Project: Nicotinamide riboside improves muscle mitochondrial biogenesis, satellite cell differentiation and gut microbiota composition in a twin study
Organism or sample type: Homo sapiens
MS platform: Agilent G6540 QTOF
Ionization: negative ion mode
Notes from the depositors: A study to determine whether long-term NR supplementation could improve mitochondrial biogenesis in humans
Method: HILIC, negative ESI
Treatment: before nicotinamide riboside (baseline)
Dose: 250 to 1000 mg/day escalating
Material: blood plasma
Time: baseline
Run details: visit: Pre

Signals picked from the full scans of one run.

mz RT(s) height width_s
398.995 538 8.3e2 7
534.995 539 8.5e2 4
320.999 540 9.2e2 5
572.997 540 8.9e2 63
450.996 540 8.5e2 18
372.995 540 7.9e2 6
488.999 541 8.2e2 26
470.996 541 7.9e2 8
552.997 541 7.7e2 23
422.992 541 8.8e2 6
546.994 541 8.1e2 7
383.000 541 7.9e2 4
663.002 541 7.6e2 37
484.993 541 7.6e2 4
440.990 542 8.5e2 7
430.996 542 8.1e2 10
544.999 543 7.8e2 6
218.988 544 8.8e2 15
408.994 544 8.5e2 25
539.003 544 7.8e2 3
256.987 544 9.3e2 4
618.995 544 8.6e2 4
682.996 544 8.1e2 6
490.998 544 7.8e2 21
378.999 546 8.0e2 53
386.994 546 7.7e2 17
334.996 547 9.1e2 2
324.994 547 8.8e2 12
465.000 547 8.3e2 6
428.996 547 8.1e2 10
376.990 547 8.0e2 6
522.996 547 7.7e2 15
454.994 548 9.4e2 10
194.989 549 1.1e3 21
374.989 549 1.0e3 21
426.986 550 8.2e2 7
506.993 550 8.9e2 18
268.987 551 9.1e2 12
550.996 551 8.8e2 11
318.987 551 8.2e2 8
258.999 551 8.1e2 6
294.984 552 8.8e2 12
396.989 552 8.4e2 10
341.001 552 8.0e2 7
314.990 552 8.9e2 17
300.993 553 1.0e3 9
635.002 553 8.3e2 16
505.002 553 8.0e2 26
358.996 553 1.1e3 67
605.002 553 8.5e2 15
374.994 553 8.4e2 13
384.992 554 8.5e2 18
440.993 554 8.4e2 7
500.991 555 8.6e2 6
430.998 555 7.7e2 9
338.992 555 9.7e2 12
322.994 555 8.9e2 41
523.000 556 8.6e2 10
226.994 556 8.3e2 20
565.003 556 8.1e2 8
334.992 556 7.8e2 12
490.987 557 8.3e2 5
434.997 557 8.1e2 15
697.000 557 8.1e2 10
272.996 558 9.1e2 5
438.996 558 8.2e2 21
452.995 558 8.1e2 30
396.993 560 9.1e2 12
466.999 560 8.4e2 4
484.996 560 8.0e2 22
563.001 560 7.9e2 12
326.988 561 1.0e3 4
450.991 561 1.0e3 7
560.997 561 9.0e2 26
559.001 561 7.9e2 7
326.993 562 8.1e2 9
440.993 563 9.4e2 4
324.991 563 8.6e2 16
416.998 563 8.4e2 24
394.991 563 7.9e2 4
400.993 564 9.5e2 7
432.996 564 8.1e2 15
421.000 564 8.5e2 18
449.004 564 8.2e2 17
458.991 566 9.4e2 59
537.000 566 9.3e2 46
597.005 566 8.1e2 15
595.002 566 7.8e2 6
488.999 566 7.7e2 11
259.000 567 8.5e2 11
262.994 567 7.9e2 22
292.986 567 7.9e2 5
420.995 567 7.9e2 7
718.995 568 7.8e2 6
466.995 568 7.7e2 17
502.993 569 9.6e2 18
341.000 569 8.5e2 9
627.000 569 8.6e2 14
478.997 569 8.5e2 24
318.986 569 8.3e2 9
583.000 570 8.2e2 67
500.995 571 8.3e2 21
392.993 571 8.2e2 8
294.984 571 1.0e3 15
376.988 571 9.8e2 14
472.997 571 8.1e2 39
368.984 572 9.6e2 6
440.996 572 9.2e2 34
549.000 572 1.1e3 18
368.994 572 9.2e2 4
256.987 573 7.7e2 6
504.999 574 8.6e2 42
540.994 574 7.7e2 31
512.997 574 7.7e2 15
350.991 575 1.1e3 24
218.989 575 8.8e2 27
384.995 575 8.7e2 13
382.996 575 7.8e2 13
326.989 576 1.1e3 10
226.994 576 8.4e2 9
412.989 576 8.2e2 11
300.993 577 9.0e2 6
332.998 577 8.6e2 26
368.990 577 7.8e2 9
342.991 577 7.7e2 9
618.999 577 8.0e2 10
396.994 578 7.9e2 25
607.002 579 7.7e2 2
535.001 580 7.8e2 17
119.036 581 1.1e3 7
406.995 581 9.2e2 40
470.998 581 8.8e2 18
372.998 581 7.9e2 9
538.996 581 7.8e2 11
180.973 582 1.1e3 3
408.994 582 1.0e3 39
458.995 582 7.8e2 10
417.000 583 9.1e2 4
356.996 584 1.0e3 31
294.985 584 9.1e2 5
649.004 585 8.9e2 7
677.004 585 7.8e2 23
326.991 586 1.2e3 18
466.996 586 8.0e2 13
324.994 588 9.9e2 31
587.002 588 8.5e2 30
432.997 588 8.5e2 12
394.987 588 8.2e2 9
342.991 589 8.1e2 5
306.999 589 1.0e3 28
218.989 589 9.6e2 36
318.984 589 9.1e2 11
259.002 589 8.1e2 5
226.993 589 8.0e2 10
506.991 589 7.9e2 9
486.998 591 7.8e2 23
374.990 592 9.1e2 41
490.993 593 7.7e2 7
226.994 593 8.8e2 7
519.000 593 8.4e2 9
422.998 593 7.7e2 7
480.997 593 7.7e2 35
472.996 594 8.4e2 9
458.990 594 8.8e2 7
390.999 594 8.0e2 10
370.995 594 7.8e2 24
438.991 594 7.7e2 18
294.986 595 1.1e3 8
324.989 595 7.8e2 8
474.998 596 8.7e2 9
619.000 596 8.3e2 15
366.999 596 9.4e2 4
423.006 596 8.5e2 5
581.001 596 8.5e2 19
468.996 597 8.5e2 16
720.997 597 7.8e2 6
338.994 598 8.8e2 12
318.984 599 1.1e3 14
514.999 599 9.3e2 3
356.994 599 9.6e2 27
382.996 599 8.5e2 17
434.997 599 8.2e2 9
302.991 599 8.1e2 4
354.988 599 7.7e2 15
622.997 600 9.3e2 28
292.986 600 7.7e2 13
562.992 601 8.7e2 3
436.992 601 7.8e2 6
368.996 601 7.7e2 10
294.987 602 1.1e3 9
529.000 602 8.8e2 22
450.993 603 8.1e2 32
579.004 604 7.7e2 7
418.991 604 9.6e2 7
341.002 604 8.8e2 17
502.997 604 7.8e2 12
280.985 605 7.8e2 10
230.988 605 8.3e2 19
400.995 606 9.0e2 27
639.008 606 7.9e2 6
368.992 609 1.0e3 8
302.990 609 9.1e2 4
498.997 609 7.7e2 5
296.996 610 8.6e2 20
294.983 610 9.8e2 16
461.003 610 8.5e2 7
376.989 611 9.5e2 24
454.994 611 8.8e2 18
500.997 611 7.8e2 21
480.998 612 9.4e2 6
452.997 612 8.3e2 50
374.990 612 8.3e2 10
504.998 612 7.7e2 7
180.974 613 8.3e2 5
474.991 613 7.9e2 13
324.992 615 1.0e3 21
432.996 615 8.7e2 4
326.993 615 8.5e2 4
334.993 615 8.4e2 12
322.987 615 8.0e2 6
645.003 616 8.3e2 10
562.996 616 9.1e2 12
516.999 616 7.8e2 10
391.000 617 8.5e2 17
314.990 617 8.1e2 24
597.001 618 7.9e2 7
344.984 618 9.4e2 6
180.988 618 7.9e2 25
420.996 619 1.0e3 6
454.999 619 9.8e2 20
668.998 619 9.8e2 13
374.994 619 1.1e3 9
679.001 620 8.6e2 18
322.995 620 8.4e2 10
406.991 620 8.4e2 21
504.997 620 7.7e2 3
472.998 621 9.5e2 34
548.998 621 9.1e2 18
466.996 621 8.2e2 21
680.998 621 8.2e2 26
440.996 622 9.3e2 20
342.988 622 9.1e2 15
418.995 622 8.8e2 12
418.990 623 8.8e2 12
450.994 623 8.3e2 10
554.993 623 7.8e2 6
256.986 624 8.3e2 24
402.996 624 7.8e2 5
534.995 624 7.9e2 14
510.994 624 7.7e2 9
396.993 625 8.9e2 9
307.000 626 8.5e2 4
350.991 626 8.5e2 8
480.997 626 8.3e2 24
537.003 627 8.3e2 21
408.991 627 8.0e2 8
651.005 627 7.6e2 29
230.987 627 8.8e2 35
547.001 627 8.3e2 31
240.991 627 8.2e2 20
300.992 628 8.2e2 14
276.991 629 1.1e3 6
408.996 629 8.0e2 7
550.996 630 8.9e2 25
504.993 630 8.3e2 13
440.991 630 7.7e2 12
344.984 631 9.3e2 9
356.997 632 9.5e2 9
390.991 632 9.3e2 6
302.988 632 8.8e2 18
386.990 632 8.6e2 34
394.983 632 8.4e2 3
472.990 632 7.8e2 6
544.994 634 1.0e3 12
546.993 634 9.2e2 23
466.998 634 8.2e2 21
555.000 634 7.7e2 13
180.988 635 1.1e3 23
398.997 635 8.4e2 9
440.997 635 8.0e2 6
416.997 635 7.9e2 17
444.980 635 7.7e2 6
180.973 636 1.0e3 12
154.974 636 1.0e3 7
506.990 636 9.2e2 9
714.995 637 7.9e2 10
230.956 637 7.8e2 7
634.997 637 7.7e2 20
474.992 637 7.7e2 13
548.999 637 1.1e3 10
695.003 637 8.2e2 21
396.995 637 8.0e2 9
734.999 637 7.9e2 18
334.995 638 8.4e2 7
519.002 638 7.6e2 7
240.990 638 9.3e2 8
486.999 638 8.5e2 15
394.987 638 8.3e2 7
306.995 638 7.9e2 10
408.992 640 1.1e3 7
344.985 640 9.9e2 11
376.990 640 7.9e2 12
308.997 640 1.0e3 17
326.989 641 1.2e3 4
400.992 643 9.5e2 22
598.999 644 9.2e2 6
406.999 644 7.9e2 7
376.991 646 8.6e2 5
498.999 646 7.7e2 5
500.995 648 8.6e2 4
512.998 648 8.2e2 6
450.995 648 7.8e2 6
350.995 648 9.4e2 18
392.993 648 9.1e2 11
362.988 648 8.0e2 9
324.993 648 7.9e2 17
504.994 649 9.3e2 5
1034.999 649 7.9e2 7
290.998 649 7.7e2 5
444.989 649 7.8e2 16
306.998 650 8.4e2 4
522.993 650 8.4e2 9
546.991 650 7.8e2 5
312.992 651 9.6e2 7
454.996 651 8.9e2 8
891.012 651 7.8e2 16
458.994 652 1.2e3 7
578.998 652 8.6e2 4
436.992 652 8.2e2 3
552.999 652 8.4e2 13
697.006 652 7.8e2 14
380.994 653 9.3e2 10
400.997 653 8.7e2 6
687.006 653 8.5e2 11
446.988 653 8.0e2 4
350.989 654 1.0e3 9
465.001 654 9.3e2 6
494.994 654 7.9e2 2
300.991 654 7.8e2 5
246.982 655 1.0e3 9
716.999 655 1.0e3 10
754.998 655 8.6e2 12
370.995 655 8.5e2 18
418.995 655 8.5e2 21
625.004 655 8.2e2 10
654.997 655 7.8e2 17
340.993 655 1.2e3 10
324.992 655 1.2e3 7
388.990 655 1.1e3 6
482.996 655 1.0e3 13
600.999 655 9.6e2 12
406.994 655 9.5e2 6
644.993 655 8.8e2 10
420.993 655 8.8e2 18
839.004 655 8.5e2 9
512.994 655 8.5e2 13
316.987 655 7.9e2 17
382.995 656 1.0e3 20
518.993 656 9.1e2 9
379.002 656 9.1e2 4
330.988 656 8.3e2 8
606.995 657 1.2e3 15
558.994 657 9.6e2 20
478.993 657 9.1e2 4
592.998 657 8.9e2 13
629.002 657 8.5e2 17
570.993 657 1.1e3 10
632.999 657 9.7e2 10
322.991 657 8.7e2 13
861.000 657 8.6e2 12
705.002 657 8.4e2 15
368.988 658 1.1e3 17
442.993 658 9.5e2 17
348.994 658 9.4e2 12
841.004 658 9.0e2 14
566.992 659 1.0e3 6
372.995 659 1.0e3 3
346.995 659 9.6e2 17
610.994 659 8.8e2 18
230.989 659 8.6e2 6
497.001 659 8.5e2 11
259.002 659 8.4e2 16
670.991 659 8.2e2 8
905.017 659 7.9e2 7
462.998 659 1.1e3 18
428.990 659 1.1e3 15
456.993 659 1.0e3 16
548.994 659 9.6e2 15
398.992 659 9.3e2 9
759.010 659 9.0e2 6
819.007 659 8.5e2 12
613.000 660 1.1e3 23
516.996 660 1.1e3 16
711.001 660 9.3e2 23
506.993 660 1.2e3 16
450.990 660 1.1e3 7
488.990 660 1.1e3 6
546.994 660 9.6e2 4
388.998 660 9.3e2 11
707.006 660 9.3e2 7
